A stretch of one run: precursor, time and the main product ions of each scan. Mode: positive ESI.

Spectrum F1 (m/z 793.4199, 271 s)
Mass	Int. [%]
114.092	4
132.100	4
136.073	6
159.116	4
173.092	4
243.174	4
284.201	4
303.166	4
326.671	4
337.249	23
338.252	4
462.193	4
462.263	100
463.260	20
463.308	5
464.258	4
464.289	6
480.273	55
481.282	14
483.269	4
498.281	43
499.286	11
516.291	16
517.301	11
538.276	14
539.284	8
554.243	6
568.333	5

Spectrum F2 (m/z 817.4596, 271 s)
Mass	Int. [%]
204.081	5
215.139	5
217.132	5
227.166	6
229.151	6
245.192	5
248.120	9
302.229	10
332.162	8
337.247	9
338.248	7
355.165	5
462.169	5
462.266	100
463.265	32
464.265	17
472.226	5
480.231	10
480.274	54
481.273	19
488.247	5
498.277	16
499.290	10
516.307	9
531.251	15
532.266	6
589.371	5
694.305	7

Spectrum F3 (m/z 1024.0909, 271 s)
Mass	Int. [%]
272.140	6
462.264	68
463.216	6
463.266	10
480.276	59
481.272	9
482.291	10
489.293	10
498.289	100
499.295	33
500.291	7
513.284	6
516.298	71
517.306	12
518.307	13
1013.574	9
1014.594	9
1015.590	22
1016.578	6
1017.599	7
1018.563	5
1018.619	6

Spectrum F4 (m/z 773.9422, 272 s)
Mass	Int. [%]
337.248	9
338.251	2
462.261	100
463.266	29
464.261	10
465.266	2
480.273	73
481.274	20
482.272	7
483.276	1
498.282	73
499.286	20
500.283	6
501.285	2
516.293	39
517.297	11
518.293	3

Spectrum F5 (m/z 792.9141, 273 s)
Mass	Int. [%]
86.097	7
147.117	7
229.122	5
244.129	6
263.132	7
337.250	28
462.188	7
462.265	100
463.267	45
464.283	11
465.281	7
480.273	66
481.278	24
482.264	5
482.300	6
483.287	5
487.229	5
498.285	65
499.293	26
500.289	7
514.307	5
516.224	6
516.300	20
517.302	16
533.315	6
538.275	24
540.286	8
577.222	5

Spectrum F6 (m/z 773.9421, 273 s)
Mass	Int. [%]
319.241	1
337.250	10
338.253	2
462.264	100
463.267	28
464.263	8
465.270	2
480.274	75
481.278	19
482.279	5
483.275	1
498.284	67
499.288	19
500.284	6
501.284	1
516.296	38
517.299	12
518.299	3

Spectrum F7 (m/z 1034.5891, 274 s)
Mass	Int. [%]
337.249	5
338.253	1
462.264	98
463.268	29
464.266	9
465.267	2
480.274	86
481.278	29
482.274	8
483.274	2
498.285	100
499.289	31
500.285	8
501.285	2
516.295	51
517.298	16
518.297	5
519.303	1
1013.575	4
1014.576	2
1015.586	1
1031.584	34
1032.587	22
1034.586	4

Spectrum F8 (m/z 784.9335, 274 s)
Mass	Int. [%]
158.087	3
214.131	3
215.137	3
227.186	4
263.137	4
337.250	13
338.263	4
413.271	3
462.268	79
463.262	22
464.260	9
480.276	62
481.280	24
482.237	4
482.276	6
498.283	35
499.292	17
500.240	3
501.286	4
502.258	5
516.295	27
517.294	7
518.298	3
520.269	12
521.268	3
538.278	100
539.283	24
540.285	11

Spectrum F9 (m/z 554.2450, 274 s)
Mass	Int. [%]
86.090	2
86.100	3
159.089	3
175.116	2
196.133	3
215.130	3
219.104	3
229.149	5
230.101	3
233.166	3
239.116	2
243.168	2
245.128	4
250.135	4
261.092	2
292.148	3
319.238	3
322.140	4
326.160	3
426.089	3
500.190	2
518.214	5
520.221	3
528.273	2
536.227	19
537.234	7
538.227	6
554.242	100

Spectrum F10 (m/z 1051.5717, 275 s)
Mass	Int. [%]
355.271	5
462.262	41
463.257	9
480.240	14
480.279	21
481.281	17
482.283	6
498.283	73
499.291	28
501.290	6
516.294	74
517.302	36
518.293	7
520.276	9
533.324	46
534.261	12
534.311	8
535.316	5
536.325	6
538.273	52
539.281	17
756.355	5
1031.470	8
1031.585	100
1032.581	79
1033.582	25
1034.584	13
1035.611	5

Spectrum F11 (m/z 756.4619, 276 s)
Mass	Int. [%]
120.080	13
147.115	10
215.147	15
219.112	19
229.158	13
248.103	10
286.164	24
302.157	10
337.252	16
376.156	12
415.213	10
426.223	10
433.174	10
462.264	100
463.268	25
464.263	16
465.271	10
480.224	11
480.269	26
481.268	16
482.280	10
498.274	22
534.207	16
535.218	23
538.283	14
554.254	10
735.296	10
756.453	20

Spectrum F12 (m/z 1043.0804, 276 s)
Mass	Int. [%]
337.253	6
462.207	6
462.267	40
463.261	8
464.263	8
480.220	5
480.274	34
481.271	8
498.284	30
499.285	11
500.294	6
516.293	54
517.302	21
518.295	6
530.336	6
533.323	17
534.329	6
535.305	5
538.273	18
539.274	4
1013.601	7
1014.549	5
1031.582	100
1032.445	6
1032.594	47
1033.586	40
1034.549	5
1034.601	11

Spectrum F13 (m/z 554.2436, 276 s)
Mass	Int. [%]
86.098	5
92.053	4
120.084	4
129.101	5
136.074	14
156.071	4
158.100	4
166.087	4
171.112	3
173.122	6
187.143	4
188.148	4
191.137	3
198.132	4
199.148	4
213.084	9
229.148	4
243.166	3
245.129	7
338.252	5
399.156	4
462.256	4
485.264	4
518.231	8
520.288	4
536.235	17
537.227	6
554.243	100

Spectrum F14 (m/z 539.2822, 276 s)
Mass	Int. [%]
86.098	5
120.080	10
136.079	5
148.003	100
149.004	4
156.079	6
185.118	5
208.064	5
213.127	6
215.137	5
242.148	4
245.127	7
337.249	18
338.263	5
359.236	6
377.242	8
385.251	4
395.247	32
413.268	32
462.266	11
465.265	5
484.244	48
485.244	10
502.196	6
502.256	28
503.268	8
520.271	18
536.228	5

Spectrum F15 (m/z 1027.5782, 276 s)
Mass	Int. [%]
462.265	33
463.270	5
480.275	49
481.281	9
482.271	2
498.179	1
498.285	99
499.287	11
500.291	1
516.295	100
517.246	1
517.298	15
518.301	2
995.554	1
1013.581	9
1014.578	3
1015.582	2

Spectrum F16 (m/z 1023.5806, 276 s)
Mass	Int. [%]
331.178	7
337.254	8
462.263	95
463.271	10
464.265	8
480.275	61
481.243	10
481.280	12
482.284	12
498.287	100
499.289	42
500.293	13
506.328	6
516.294	77
517.304	23
518.289	11
538.217	7
898.396	6
1009.598	6
1013.467	6
1013.583	22
1014.573	13
1014.636	10
1015.252	8
1015.585	14
1017.599	6
1019.511	7
1021.077	8

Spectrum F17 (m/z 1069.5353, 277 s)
Mass	Int. [%]
330.158	8
337.254	14
347.059	8
462.265	100
463.265	31
480.222	7
480.274	38
480.317	7
481.276	14
498.293	27
499.287	22
516.289	28
517.305	13
518.301	10
518.338	8
533.315	13
538.278	17
539.285	13
540.302	7
894.077	8
1015.494	10
1031.589	15
1032.587	9
1033.527	9
1034.505	8
1051.544	12
1052.523	12
1069.540	24

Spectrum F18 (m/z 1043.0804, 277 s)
Mass	Int. [%]
462.262	50
463.271	16
480.274	79
481.279	33
498.283	80
499.286	21
500.277	7
516.212	8
516.253	11
516.296	78
517.294	37
518.295	13
519.307	7
533.319	24
534.332	12
535.318	6
538.277	31
539.266	6
784.398	6
868.174	6
1013.605	6
1014.577	7
1031.404	7
1031.591	100
1032.585	55
1033.447	6
1033.592	37
1034.592	12

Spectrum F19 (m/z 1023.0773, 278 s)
Mass	Int. [%]
230.160	6
247.108	8
319.235	7
337.254	20
462.263	100
463.262	28
480.273	69
481.282	14
482.276	10
498.188	8
498.287	100
499.284	35
500.295	16
505.341	6
508.312	8
516.298	71
517.296	32
518.287	24
519.281	9
533.322	7
538.276	21
621.325	9
765.957	7
899.492	7
1013.578	27
1014.575	23
1015.581	11
1018.542	12

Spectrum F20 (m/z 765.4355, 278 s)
Mass	Int. [%]
102.074	4
120.084	4
130.104	4
182.082	5
201.086	5
208.046	4
215.141	5
229.155	8
337.253	24
429.232	8
462.263	100
463.267	40
464.275	11
465.280	5
480.277	76
481.284	14
482.265	12
483.262	5
498.174	6
498.237	5
498.285	40
499.192	5
499.288	20
500.282	6
516.294	27
517.305	7
518.289	8
570.219	5

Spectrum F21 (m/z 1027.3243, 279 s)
Mass	Int. [%]
337.246	4
462.263	46
463.211	1
463.266	11
464.261	2
480.145	1
480.197	2
480.272	55
481.230	2
481.271	9
482.259	1
482.291	1
498.284	100
499.285	15
500.284	3
516.293	86
517.294	13
518.283	2
533.327	1
538.282	4
769.172	1
769.422	3
898.268	2
1013.572	6
1014.578	4
1015.590	1
1017.579	1
1027.329	2

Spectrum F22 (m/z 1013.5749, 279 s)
Mass	Int. [%]
126.018	3
197.121	4
229.152	5
231.165	4
243.176	4
337.250	17
338.236	4
428.248	4
462.156	4
462.262	100
463.266	43
464.265	9
480.276	86
481.272	25
482.243	5
482.266	5
496.271	5
498.283	66
499.285	13
500.285	8
516.295	25
516.564	3
517.292	7
518.301	3
538.285	9
540.241	3
691.334	4
1013.574	3

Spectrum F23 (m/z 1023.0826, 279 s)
Mass	Int. [%]
204.086	12
215.138	7
343.134	8
462.267	100
463.273	50
464.267	16
480.280	98
481.281	20
482.277	14
498.283	58
499.281	22
500.270	7
506.268	7
516.247	15
516.303	58
517.304	16
518.284	7
533.336	13
538.279	31
539.277	15
554.242	17
762.398	8
898.225	9
1013.577	17
1014.559	10
1015.603	10
1016.583	7
1021.480	10

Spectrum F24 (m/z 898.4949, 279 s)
Mass	Int. [%]
120.081	9
227.175	11
230.116	8
244.121	9
263.140	9
320.156	8
337.242	7
338.255	9
373.192	7
462.177	8
462.262	100
463.213	8
463.264	14
464.265	7
480.232	12
480.279	43
481.284	27
482.278	7
498.263	12
498.288	18
499.304	8
505.287	8
516.333	7
520.275	12
537.252	9
538.289	11
640.276	7
760.355	7

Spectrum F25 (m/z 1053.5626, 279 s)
Mass	Int. [%]
208.061	9
227.141	6
244.132	6
337.255	15
338.249	10
462.266	100
463.265	33
464.259	14
480.275	36
481.276	13
482.284	9
498.291	38
499.287	16
500.287	14
516.299	24
517.296	11
520.265	7
521.270	5
533.321	10
538.217	6
538.280	49
539.276	16
540.270	7
842.656	5
1031.575	7
1032.584	7
1033.568	6
1053.574	11

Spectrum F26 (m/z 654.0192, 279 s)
Mass	Int. [%]
86.093	10
120.080	13
129.102	47
147.113	12
187.141	57
197.127	11
211.143	11
213.155	12
215.136	100
217.131	17
227.102	10
229.154	12
243.167	35
245.133	21
260.194	20
263.140	21
286.170	11
296.200	11
374.163	10
413.236	15
445.260	11
462.264	26
463.255	16
486.292	32
487.297	20
503.204	12
631.313	11
644.315	9

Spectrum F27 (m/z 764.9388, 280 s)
Mass	Int. [%]
147.081	6
201.119	6
205.096	5
212.107	7
217.120	8
227.149	5
229.159	6
243.143	6
253.143	5
263.132	5
301.179	5
320.243	8
337.249	19
338.251	12
377.242	5
462.265	100
463.229	6
463.273	27
464.268	6
480.275	71
481.275	26
482.219	6
484.252	5
498.289	54
499.289	10
516.294	24
517.294	13
572.229	7

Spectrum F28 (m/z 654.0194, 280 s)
Mass	Int. [%]
86.096	21
101.071	12
102.056	17
120.078	14
129.102	50
142.121	26
143.121	12
147.113	19
173.122	12
187.143	88
188.147	17
201.085	18
215.137	100
217.134	31
227.103	25
240.132	10
245.123	15
260.107	12
260.190	22
314.169	14
340.186	11
462.267	29
480.274	10
486.289	73
487.286	31
503.215	12
582.310	12
631.314	11

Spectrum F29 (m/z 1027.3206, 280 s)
Mass	Int. [%]
181.125	4
186.078	4
337.254	8
462.266	92
463.265	21
464.265	4
480.159	4
480.194	4
480.275	88
481.277	21
482.288	4
496.268	6
498.287	96
499.288	29
500.296	10
516.240	7
516.297	100
517.299	8
523.253	5
533.330	4
538.281	16
539.279	4
644.350	4
1013.444	5
1013.566	9
1014.605	6
1025.756	4
1027.318	5

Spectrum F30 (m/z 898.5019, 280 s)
Mass	Int. [%]
129.057	6
242.186	6
260.106	7
274.076	6
319.234	6
325.091	6
337.246	30
338.256	11
339.268	7
342.171	6
462.265	100
463.262	25
464.272	13
480.276	46
481.276	12
487.245	7
498.282	45
516.291	11
518.305	7
533.325	10
538.279	18
540.285	11
601.730	6
653.367	6
730.385	6
734.311	6
879.387	6
895.429	9

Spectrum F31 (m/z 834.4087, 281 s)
Mass	Int. [%]
126.020	17
186.079	10
187.108	11
187.146	13
215.110	9
215.139	43
217.119	19
229.153	28
316.154	10
319.234	12
328.225	18
329.229	10
337.248	23
413.303	10
441.302	15
445.246	14
462.219	14
462.268	100
463.269	27
464.268	19
465.281	10
480.276	63
516.301	12
538.289	19
550.326	11
572.334	14
626.285	10
687.368	12

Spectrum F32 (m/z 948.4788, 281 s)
Mass	Int. [%]
133.060	6
229.154	6
263.141	10
337.244	22
359.174	8
389.245	7
429.247	6
430.289	7
432.230	5
462.264	100
463.266	39
464.273	16
480.279	49
481.279	18
482.289	5
498.249	5
498.288	38
499.294	24
516.281	7
517.301	9
520.268	6
538.273	17
548.302	6
554.249	7
555.255	6
724.399	5
945.484	6
948.470	58

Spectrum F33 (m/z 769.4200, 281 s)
Mass	Int. [%]
86.097	14
102.055	9
129.099	10
136.074	12
173.126	9
187.105	11
189.087	9
201.119	9
217.138	12
244.089	14
260.102	12
261.153	9
263.136	12
337.251	24
461.274	15
462.264	100
463.264	23
464.270	17
478.280	9
480.280	56
481.279	22
498.291	12
499.289	21
516.293	15
517.296	8
554.246	15
555.245	8
622.012	9

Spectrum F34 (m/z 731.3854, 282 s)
Mass	Int. [%]
86.097	3
159.110	3
171.113	3
187.106	2
201.122	2
213.164	2
215.140	2
217.131	2
219.080	3
229.113	4
244.130	3
263.137	100
264.142	19
277.156	7
278.160	2
286.141	2
290.120	4
337.253	3
342.196	3
369.212	3
376.222	6
455.249	2
462.264	17
463.269	4
480.262	4
558.272	2
587.284	2
622.348	2

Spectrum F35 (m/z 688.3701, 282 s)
Mass	Int. [%]
86.095	17
126.018	7
130.047	5
136.076	6
147.076	11
186.122	5
200.134	6
212.100	19
214.118	7
227.140	6
227.178	5
228.136	10
229.151	9
245.180	12
256.137	5
263.137	100
264.139	16
327.199	6
328.192	5
359.222	7
440.267	5
458.301	5
462.261	14
463.263	9
471.249	6
480.285	7
569.830	6
598.354	6

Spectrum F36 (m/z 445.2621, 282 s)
Mass	Int. [%]
86.097	13
120.084	9
129.100	12
130.058	10
130.084	11
130.107	9
136.079	35
143.115	9
159.092	16
169.129	9
171.114	9
188.070	47
197.127	12
199.141	31
199.177	65
200.183	9
205.097	16
213.157	39
215.135	9
227.173	100
228.173	13
261.115	11
263.132	11
284.142	15
302.145	58
303.149	25
320.159	9
326.244	29

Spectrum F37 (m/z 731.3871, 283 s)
Mass	Int. [%]
101.072	7
120.079	13
126.021	8
136.077	7
173.127	11
187.103	8
187.144	11
201.128	9
211.141	11
215.138	11
219.078	10
227.177	13
229.116	13
244.124	8
245.180	10
263.136	100
264.142	17
277.153	28
284.142	8
295.136	9
337.251	19
342.199	16
436.224	8
455.276	8
462.259	42
463.280	15
464.258	9
480.275	13

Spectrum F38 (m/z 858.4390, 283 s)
Mass	Int. [%]
129.102	14
136.078	12
147.076	17
227.141	13
229.154	11
260.159	12
263.135	26
300.152	34
325.183	10
337.249	18
340.152	10
358.177	9
413.241	21
462.265	100
463.275	16
464.273	14
471.248	14
472.262	10
480.280	67
481.281	17
498.291	44
529.285	9
535.290	10
538.280	27
554.248	9
561.286	10
599.296	14
601.290	14

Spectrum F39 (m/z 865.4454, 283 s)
Mass	Int. [%]
229.153	5
260.101	4
280.159	5
337.256	10
340.161	4
436.214	19
437.227	5
454.229	12
455.232	4
462.196	5
462.265	49
463.270	12
480.279	27
481.271	6
481.297	6
498.288	8
535.285	100
536.289	29
537.295	8
538.278	5
553.296	84
554.299	24
555.306	6
610.326	15
611.333	4
700.363	21
701.371	10
724.373	6

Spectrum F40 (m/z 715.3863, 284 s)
Mass	Int. [%]
86.095	33
101.070	27
102.054	30
120.079	80
126.022	29
129.100	83
136.075	31
147.114	24
169.059	36
187.066	27
187.107	27
200.139	33
201.122	33
215.137	21
221.126	31
243.133	22
260.196	26
263.138	27
284.085	41
337.251	35
341.139	33
362.201	22
462.268	100
463.271	27
480.278	37
557.365	90
558.362	43
704.438	22

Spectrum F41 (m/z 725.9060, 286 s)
Mass	Int. [%]
86.095	21
136.077	22
173.124	16
201.123	36
215.135	100
217.120	16
231.169	91
254.149	25
270.145	37
288.153	17
332.217	30
419.248	54
420.247	22
456.242	15
462.263	34
474.250	16
480.276	28
507.780	23
592.819	36
593.319	18
601.825	30
602.338	17
605.346	24
651.350	54
651.853	41
652.359	22
662.351	16
725.904	24

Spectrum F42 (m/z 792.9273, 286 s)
Mass	Int. [%]
199.145	8
199.181	33
227.173	83
228.175	9
263.137	8
312.223	13
326.241	100
327.242	25
329.143	10
397.316	15
425.308	79
426.315	19
462.264	32
463.266	7
464.280	10
475.284	22
480.278	15
481.268	10
485.240	9
489.305	28
490.310	7
520.263	7
560.378	15
561.376	8
588.371	53
589.372	16
679.834	9
792.927	29

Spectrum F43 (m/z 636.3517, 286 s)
Mass	Int. [%]
84.081	14
86.094	8
120.080	6
129.100	24
136.075	15
141.101	7
143.112	11
155.115	20
173.130	8
183.110	17
186.122	21
200.138	100
201.117	13
201.140	8
211.109	11
215.132	12
217.133	7
228.133	29
229.129	7
247.139	8
260.195	19
261.150	7
263.139	13
285.156	12
340.185	11
462.255	8
486.288	36
487.289	9

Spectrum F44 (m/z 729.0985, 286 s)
Mass	Int. [%]
86.096	8
120.077	9
129.103	11
173.091	7
189.085	7
201.121	18
215.137	100
216.140	13
229.155	8
231.096	7
231.168	31
235.105	7
244.128	10
272.156	8
328.217	12
337.248	6
387.179	8
387.239	6
419.251	17
462.258	25
480.280	14
592.817	12
602.327	7
602.829	8
651.344	8
651.859	7
676.387	8
726.410	7

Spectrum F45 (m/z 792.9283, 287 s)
Mass	Int. [%]
120.080	7
136.075	5
199.178	20
227.172	38
228.178	12
263.136	53
326.241	39
327.241	7
397.312	6
419.227	32
420.230	5
425.312	35
426.317	6
462.262	18
463.266	6
475.284	11
480.277	6
489.301	16
504.313	26
505.317	9
514.298	16
515.309	7
532.309	100
533.316	24
560.364	6
588.371	19
589.375	7
792.933	13

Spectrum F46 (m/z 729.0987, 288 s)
Mass	Int. [%]
86.098	20
120.080	43
132.105	9
136.072	10
173.118	9
187.113	9
189.085	9
201.120	18
203.066	9
215.138	100
216.139	11
229.127	9
231.088	8
231.168	21
243.153	10
263.116	8
263.140	26
277.127	11
299.172	9
328.225	8
337.244	11
338.256	9
385.245	18
462.249	16
463.261	10
471.283	9
480.268	9
527.277	9

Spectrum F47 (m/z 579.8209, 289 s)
Mass	Int. [%]
87.057	10
120.078	10
129.101	12
148.003	12
159.090	12
173.092	12
175.118	10
185.129	15
187.149	9
215.138	14
226.118	12
240.132	8
243.097	12
244.107	11
244.162	9
248.145	8
263.136	100
264.142	16
312.127	9
418.310	9
429.277	9
455.308	9
526.301	11
544.304	33
562.315	13
562.357	9
563.325	8
578.280	8

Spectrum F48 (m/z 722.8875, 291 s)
Mass	Int. [%]
86.095	14
120.079	6
129.103	18
159.077	7
169.096	15
187.070	75
188.073	15
244.127	11
254.150	14
255.150	5
260.198	15
272.157	47
273.167	8
282.146	9
300.152	100
301.158	12
375.218	16
379.192	15
397.204	8
450.230	8
468.244	7
488.308	8
573.313	59
573.815	58
574.309	22
574.812	5
575.339	8
722.883	21

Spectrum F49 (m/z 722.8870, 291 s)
Mass	Int. [%]
86.096	19
120.079	9
129.101	14
141.102	7
187.071	78
187.110	7
188.073	21
244.125	8
254.147	29
260.198	21
272.159	54
273.169	11
277.155	7
282.142	14
282.174	11
300.154	100
301.156	12
375.223	23
379.199	9
397.204	10
450.224	18
468.245	9
488.311	13
520.316	11
573.316	63
573.815	55
574.314	18
722.888	50

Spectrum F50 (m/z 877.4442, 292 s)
Mass	Int. [%]
161.091	23
171.110	16
186.130	17
214.117	16
228.138	16
257.162	16
260.159	22
285.150	48
317.178	19
330.131	21
331.136	16
374.202	87
401.168	100
402.158	22
445.240	55
446.245	26
500.233	63
501.237	16
502.294	20
520.309	50
521.314	28
558.318	20
587.265	20
594.280	17
716.325	23
747.370	23
748.383	15
796.895	24

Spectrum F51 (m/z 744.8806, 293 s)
Mass	Int. [%]
86.099	6
101.071	5
130.049	30
145.101	6
147.074	100
148.075	8
185.165	10
201.120	5
204.098	5
213.159	15
217.136	5
229.100	8
244.144	6
246.152	9
260.159	84
261.168	9
314.165	4
342.177	16
343.184	5
391.198	5
480.274	6
488.253	82
489.257	34
490.250	10
501.256	4
522.328	5
602.292	5
741.355	5

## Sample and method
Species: Mus musculus
MS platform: maXis
Method: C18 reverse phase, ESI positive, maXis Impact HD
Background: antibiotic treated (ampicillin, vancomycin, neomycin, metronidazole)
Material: duodenum
Health: healthy
Treatment: gavage of Taurocholic acid
Extract: methanol-water (7:3)
Data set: Antibiotic Mice All Tissue
MassIVE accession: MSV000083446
